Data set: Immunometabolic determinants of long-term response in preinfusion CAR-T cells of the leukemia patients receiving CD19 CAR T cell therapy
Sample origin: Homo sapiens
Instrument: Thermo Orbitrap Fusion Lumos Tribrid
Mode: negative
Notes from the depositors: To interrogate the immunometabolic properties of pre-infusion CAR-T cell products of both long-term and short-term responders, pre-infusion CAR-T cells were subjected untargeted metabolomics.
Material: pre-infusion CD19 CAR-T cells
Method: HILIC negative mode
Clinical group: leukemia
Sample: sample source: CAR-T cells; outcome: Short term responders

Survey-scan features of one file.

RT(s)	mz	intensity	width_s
341	187.0978	1.0e5	17
341	209.9340	8.6e4	7
341	104.0101	5.7e4	9
341	212.9279	3.1e4	3
342	164.8362	2.6e5	6
342	219.8454	1.5e5	7
342	158.8468	5.3e4	5
342	159.0301	4.5e4	19
342	116.0040	4.3e4	4
342	221.8523	3.5e4	6
342	232.8537	3.0e4	6
342	96.9697	2.5e5	4
342	78.9591	1.5e5	3
342	172.8426	8.2e4	5
342	160.9357	6.8e4	6
342	132.9464	5.8e4	4
342	170.0460	4.2e4	34
342	163.8398	3.6e4	5
342	243.8998	3.4e4	6
343	132.9003	1.8e5	5
343	137.8919	1.5e5	5
343	201.8026	1.2e5	5
343	174.8396	7.9e4	5
343	173.0455	7.3e4	7
343	193.8155	4.3e4	6
343	166.8357	3.8e4	4
343	150.0423	3.6e4	6
343	138.8901	3.2e4	6
343	242.8800	3.0e4	4
343	176.8366	2.8e4	4
343	363.0702	2.6e4	6
343	194.9061	2.8e5	5
343	135.9451	2.4e5	19
343	345.0594	1.7e5	4
343	96.9221	1.6e5	5
343	108.9020	1.4e5	5
343	91.0302	1.2e5	11
343	110.8991	9.5e4	6
343	162.8424	7.8e4	5
343	175.0013	7.5e4	27
343	202.0612	7.3e4	9
343	347.0566	7.2e4	3
343	170.8333	7.0e4	5
343	398.1045	6.8e4	4
343	442.1421	6.5e4	5
343	146.8668	5.7e4	5
343	157.8629	5.5e4	5
343	144.8697	5.1e4	5
343	318.0613	4.8e4	4
343	140.0354	4.3e4	118
343	540.1790	4.0e4	5
343	238.9129	3.2e4	5
343	281.0697	2.8e4	5
343	226.8162	2.7e4	2
344	115.0401	3.0e5	78
344	239.9055	2.5e5	6
344	275.0359	2.3e5	4
344	173.0042	2.2e5	28
344	371.1047	2.2e5	4
344	293.1760	1.4e5	27
344	195.0451	1.2e5	7
344	152.8838	1.2e5	4
344	215.0924	9.0e4	8
344	150.8867	9.0e4	4
344	164.8394	8.8e4	5
344	268.8009	8.5e4	3
344	142.0510	7.9e4	38
344	276.9779	7.6e4	3
344	321.0649	7.5e4	4
344	277.0328	7.4e4	4
344	210.8421	7.3e4	3
344	202.0549	6.6e4	6
344	215.8607	6.4e4	4
344	184.9381	6.2e4	3
344	335.0805	6.0e4	5
344	217.8580	6.0e4	4
344	267.0542	6.0e4	5
344	242.1762	5.9e4	6
344	129.9945	5.9e4	3
344	284.7750	5.8e4	3
344	236.9528	5.8e4	3
344	270.7980	5.8e4	3
344	220.9710	5.6e4	4
344	170.0824	5.5e4	5
344	154.8689	5.4e4	6
344	236.1055	5.4e4	7
344	147.0300	5.3e4	22
344	266.8039	5.1e4	2
344	300.0676	5.0e4	4
344	208.8450	4.9e4	3
344	295.0854	4.8e4	5
344	187.0613	4.8e4	5
344	219.8552	4.8e4	5
344	342.0782	4.7e4	4
344	201.1137	4.5e4	58
344	309.1012	4.3e4	4
344	224.0243	4.3e4	3
344	469.1417	3.9e4	4
344	172.8305	3.8e4	5
344	131.9916	3.8e4	3
